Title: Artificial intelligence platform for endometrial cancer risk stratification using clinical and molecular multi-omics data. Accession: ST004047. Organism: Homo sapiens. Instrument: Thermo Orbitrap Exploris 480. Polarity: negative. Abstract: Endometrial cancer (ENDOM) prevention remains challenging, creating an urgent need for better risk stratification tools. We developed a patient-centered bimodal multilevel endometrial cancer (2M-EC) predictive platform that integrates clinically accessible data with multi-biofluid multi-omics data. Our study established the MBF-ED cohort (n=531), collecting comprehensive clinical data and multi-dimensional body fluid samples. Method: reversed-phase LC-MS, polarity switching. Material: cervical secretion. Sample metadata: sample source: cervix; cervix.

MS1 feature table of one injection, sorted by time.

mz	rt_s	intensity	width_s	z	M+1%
481.244	344	2.9e5	3	-	-
169.087	344	2.5e5	5	-	-
435.202	344	2.3e5	3	1	28
329.190	346	1.7e6	5	1	20
223.028	346	1.3e6	4	-	-
211.097	346	2.2e5	7	-	-
188.072	346	7.2e5	4	1	19
449.218	346	4.2e5	4	1	24
188.018	346	3.2e5	36	-	-
1002.816	346	2.4e5	5	3	158
116.972	347	5.7e5	5	-	-
509.239	347	2.8e5	4	1	39
342.065	347	2.5e5	4	-	-
115.076	348	7.0e5	8	-	-
73.029	348	6.9e5	6	-	-
1144.569	348	2.2e5	5	2	143
314.197	349	3.2e5	3	-	-
167.108	349	2.4e5	5	-	-
103.040	350	1.0e6	7	-	-
223.020	350	8.7e5	303	-	-
101.061	350	8.0e5	16	-	-
78.959	350	6.5e5	15	-	-
469.029	350	5.6e5	109	1	16
387.238	350	2.6e5	5	-	-
168.003	350	2.5e5	60	-	-
375.181	351	2.7e6	3	1	23
411.158	351	2.5e6	3	1	22
421.186	351	2.3e6	3	1	24
83.025	351	2.2e6	17	-	-
438.177	351	6.4e5	3	1	20
349.180	351	4.2e5	3	-	-
417.137	351	3.9e5	3	-	-
211.076	351	3.4e5	4	-	-
428.093	351	3.1e5	4	-	-
142.020	352	9.8e5	357	-	-
224.056	352	3.0e5	3	-	-
159.103	352	1.0e6	3	-	-
244.080	352	3.2e5	3	-	-
241.107	352	3.2e5	5	-	-
284.096	352	2.7e5	3	-	-
